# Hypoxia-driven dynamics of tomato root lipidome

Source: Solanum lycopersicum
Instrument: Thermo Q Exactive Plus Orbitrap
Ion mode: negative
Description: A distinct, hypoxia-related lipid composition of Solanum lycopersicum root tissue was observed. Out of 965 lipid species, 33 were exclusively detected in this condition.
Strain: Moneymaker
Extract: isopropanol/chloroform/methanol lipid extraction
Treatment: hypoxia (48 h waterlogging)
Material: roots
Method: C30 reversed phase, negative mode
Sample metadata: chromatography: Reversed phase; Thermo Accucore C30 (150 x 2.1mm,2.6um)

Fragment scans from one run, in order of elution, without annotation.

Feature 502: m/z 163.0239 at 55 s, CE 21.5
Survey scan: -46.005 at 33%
1. 91.0540 2.2
2. 93.0330 4.1
3. 94.9236 100.0
4. 94.9794 2.6
5. 116.9272 2.2
6. 118.9914 13.6
7. 119.0489 76.2
8. 119.9061 2.1

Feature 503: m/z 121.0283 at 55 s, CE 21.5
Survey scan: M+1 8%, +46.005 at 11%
1. 61.9868 2.0
2. 94.0280 0.5
3. 121.0282 100.0

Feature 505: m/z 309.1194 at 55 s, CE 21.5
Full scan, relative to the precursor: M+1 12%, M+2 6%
1. 101.0594 11.9
2. 102.9554 3.6
3. 103.0021 4.4
4. 104.9525 74.5
5. 112.9841 11.0
6. 113.0231 3.2
7. 147.0441 100.0
8. 161.0599 3.8
9. 172.9401 9.4
10. 173.8683 4.6
11. 207.0500 2.8
12. 213.0515 5.3
13. 240.9286 3.3
14. 291.1975 3.5

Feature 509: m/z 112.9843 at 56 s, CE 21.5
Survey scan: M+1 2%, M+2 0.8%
1. 68.9943 100.0
2. 71.0313 10.4
3. 84.9893 7.8
4. 112.9842 14.9

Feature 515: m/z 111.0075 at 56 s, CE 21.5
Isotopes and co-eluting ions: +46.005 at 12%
1. 55.0175 15.7
2. 67.0172 2.8
3. 69.9484 29.2
4. 83.0123 100.0
5. 111.0073 44.3

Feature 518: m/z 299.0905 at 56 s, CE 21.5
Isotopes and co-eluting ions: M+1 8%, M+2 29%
1. 87.9791 3.6
2. 92.9266 4.0
3. 94.9237 100.0
4. 102.9554 27.8
5. 104.9525 23.0
6. 124.0189 3.8
7. 137.0230 10.8
8. 162.9117 14.0
9. 175.0242 4.5
10. 188.0458 3.7
11. 230.8993 7.0
12. 261.1342 15.1
13. 281.1369 5.5
14. 281.1735 5.2

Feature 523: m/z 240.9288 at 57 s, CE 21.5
1. 57.0331 4.9
2. 85.0281 9.5
3. 99.0073 30.7
4. 104.9525 17.6
5. 111.0075 9.9
6. 112.9866 9.7
7. 129.0181 100.0
8. 142.9975 22.5
9. 173.0082 90.8
10. 173.0813 4.1
11. 191.0190 60.1
12. 197.1544 5.3
13. 205.0348 60.3
14. 208.9853 36.8

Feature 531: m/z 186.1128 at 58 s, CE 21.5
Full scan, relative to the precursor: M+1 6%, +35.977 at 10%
1. 57.0331 2.2
2. 59.0124 2.4
3. 102.9555 4.5
4. 125.0959 95.3
5. 127.8883 4.1
6. 129.0544 7.9
7. 139.8885 4.8
8. 141.9040 4.4
9. 142.0944 4.5
10. 142.1224 2.1
11. 143.0702 2.3
12. 143.1065 2.6
13. 169.0858 4.7
14. 186.1127 100.0

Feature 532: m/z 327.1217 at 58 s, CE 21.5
1. 53.0156 33.2
2. 55.9944 33.7
3. 75.0071 100.0
4. 281.1378 42.1
5. 291.1350 79.6
6. 309.1700 41.2
7. 309.2069 45.7
8. 327.1244 89.8

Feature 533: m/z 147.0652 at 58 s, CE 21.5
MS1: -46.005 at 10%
1. 59.0123 7.2
2. 67.0829 2.9
3. 71.0125 11.5
4. 71.0487 14.8
5. 73.0281 6.5
6. 87.0071 3.9
7. 89.0229 27.7
8. 90.9320 11.6
9. 91.9298 6.7
10. 117.9177 8.2
11. 132.0316 4.0
12. 147.0652 100.0

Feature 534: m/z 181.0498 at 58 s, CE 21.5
1. 112.9843 100.0
2. 149.0234 27.8
3. 181.0498 16.2

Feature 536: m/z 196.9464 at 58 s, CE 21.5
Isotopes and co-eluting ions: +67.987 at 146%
1. 57.0329 3.8
2. 71.0655 12.0
3. 94.9251 11.4
4. 97.0281 4.4
5. 106.9247 3.6
6. 112.9843 100.0
7. 125.0961 13.2
8. 129.0547 18.0
9. 135.0800 9.6
10. 150.9149 5.8
11. 153.0910 73.2
12. 153.1275 6.9
13. 165.0184 12.8
14. 182.0039 6.4

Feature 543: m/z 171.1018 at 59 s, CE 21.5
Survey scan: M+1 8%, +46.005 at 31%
1. 83.0123 2.0
2. 99.0799 0.7
3. 102.9554 11.2
4. 109.0645 1.1
5. 115.9193 0.6
6. 125.0959 1.0
7. 127.0752 25.3
8. 127.1114 3.1
9. 128.0786 0.8
10. 153.0911 1.1
11. 171.1017 100.0

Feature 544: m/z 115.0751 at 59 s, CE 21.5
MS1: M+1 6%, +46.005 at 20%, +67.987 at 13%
1. 58.0045 2.5
2. 59.0125 1.8
3. 68.9942 4.1
4. 71.0123 3.3
5. 71.0487 9.9
6. 97.0280 1.4
7. 97.9299 2.0
8. 98.0233 1.5
9. 99.0437 21.9
10. 99.9243 42.3
11. 101.0594 3.3
12. 102.9871 1.4
13. 104.8486 1.1
14. 115.0751 100.0

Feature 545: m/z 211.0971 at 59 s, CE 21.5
1. 68.9638 7.2
2. 139.1115 2.2
3. 142.9974 3.9
4. 167.1068 100.0
5. 168.1100 3.2
6. 173.0086 2.9
7. 193.0863 3.6
8. 211.0969 43.1

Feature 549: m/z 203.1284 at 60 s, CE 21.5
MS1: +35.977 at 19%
1. 59.0115 4.8
2. 100.9858 2.2
3. 127.9732 2.2
4. 129.0542 2.5
5. 135.0285 2.4
6. 141.0909 2.8
7. 145.0493 3.2
8. 171.1017 100.0
9. 172.0390 3.9
10. 172.1050 3.1
11. 185.0815 2.8
12. 203.1288 24.8

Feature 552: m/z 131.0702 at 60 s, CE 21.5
1. 57.0331 3.4
2. 59.0123 9.2
3. 68.9923 26.9
4. 68.9965 3.8
5. 85.0644 40.1
6. 87.0437 15.7
7. 99.9245 5.7
8. 100.9322 7.1
9. 101.0590 2.2
10. 113.0596 3.2
11. 113.9251 5.1
12. 115.9194 21.0
13. 116.9193 2.6
14. 131.0702 100.0

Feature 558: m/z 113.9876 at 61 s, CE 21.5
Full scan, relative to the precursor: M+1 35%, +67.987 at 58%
1. 68.0532 6.0
2. 68.9943 100.0
3. 69.9977 79.1
4. 71.0120 8.5
5. 97.9300 22.9
6. 99.0437 19.9
7. 113.9878 28.0

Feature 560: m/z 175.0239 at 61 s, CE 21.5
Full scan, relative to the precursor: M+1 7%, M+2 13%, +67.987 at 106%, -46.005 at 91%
1. 59.0124 12.0
2. 71.0123 23.9
3. 72.9916 5.1
4. 75.0072 4.1
5. 87.0073 15.6
6. 115.0023 100.0
7. 146.9601 27.7
8. 175.0240 76.6

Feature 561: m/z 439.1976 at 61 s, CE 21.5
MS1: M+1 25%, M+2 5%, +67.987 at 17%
1. 115.0023 5.5
2. 175.0239 100.0
3. 205.1592 6.2
4. 241.0868 5.6
5. 333.1711 21.1

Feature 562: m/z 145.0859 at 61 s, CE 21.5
1. 59.0123 7.2
2. 83.0487 8.5
3. 87.0434 1.7
4. 99.0801 59.4
5. 100.0835 2.1
6. 100.9322 15.2
7. 101.0593 29.3
8. 115.0024 2.8
9. 115.0750 4.0
10. 115.9194 42.0
11. 116.9198 5.0
12. 116.9270 1.6
13. 127.0749 2.4
14. 145.0859 100.0

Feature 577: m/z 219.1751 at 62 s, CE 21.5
1. 57.0331 2.3
2. 71.0123 0.7
3. 73.0280 1.0
4. 83.0123 0.6
5. 85.0280 2.4
6. 99.0073 7.1
7. 111.0074 2.5
8. 112.9865 1.7
9. 129.0180 11.4
10. 142.9974 0.8
11. 163.0329 0.5
12. 173.0082 3.5
13. 175.0753 0.5
14. 219.1750 100.0

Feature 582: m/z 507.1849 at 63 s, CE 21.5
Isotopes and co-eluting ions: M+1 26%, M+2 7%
1. 68.9942 8.2
2. 112.9842 100.0

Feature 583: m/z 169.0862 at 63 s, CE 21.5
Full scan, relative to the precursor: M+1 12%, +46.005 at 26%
1. 97.0643 2.2
2. 125.0959 100.0
3. 126.0994 2.6
4. 169.0861 31.9

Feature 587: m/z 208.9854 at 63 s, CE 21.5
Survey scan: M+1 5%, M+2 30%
1. 121.0279 6.6
2. 124.0152 10.1
3. 137.0233 16.5
4. 142.9974 13.9
5. 149.0234 100.0
6. 153.0313 7.9
7. 165.0911 25.2
8. 165.1276 13.5
9. 173.0085 7.6
10. 176.8577 8.3
11. 178.0202 6.9
12. 179.0275 80.6
13. 181.0859 18.6
14. 208.9852 11.3

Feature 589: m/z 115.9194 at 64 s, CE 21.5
1. 99.9243 10.4
2. 115.9194 100.0

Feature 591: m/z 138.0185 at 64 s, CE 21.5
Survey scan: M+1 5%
1. 69.0303 5.6
2. 69.0343 0.8
3. 108.0203 11.0
4. 138.0184 100.0

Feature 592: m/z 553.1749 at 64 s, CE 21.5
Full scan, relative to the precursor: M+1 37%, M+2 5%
1. 100.9322 13.1
2. 115.9194 28.4
3. 158.9745 100.0
4. 175.0241 2.2

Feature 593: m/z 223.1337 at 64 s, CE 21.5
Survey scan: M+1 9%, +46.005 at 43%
1. 161.8845 0.6
2. 162.8923 1.0
3. 166.0626 4.4
4. 179.0490 0.8
5. 190.8879 1.3
6. 195.1384 9.2
7. 197.0601 0.9
8. 223.1336 100.0

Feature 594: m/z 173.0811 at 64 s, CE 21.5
1. 57.0331 14.5
2. 59.0123 52.4
3. 71.0123 11.7
4. 73.0279 5.7
5. 99.0073 13.9
6. 111.0802 14.9
7. 112.9867 14.0
8. 114.0183 8.1
9. 127.1116 28.2
10. 129.0908 12.6
11. 142.9975 16.4
12. 155.0705 5.2
13. 155.1068 11.0
14. 173.0811 100.0
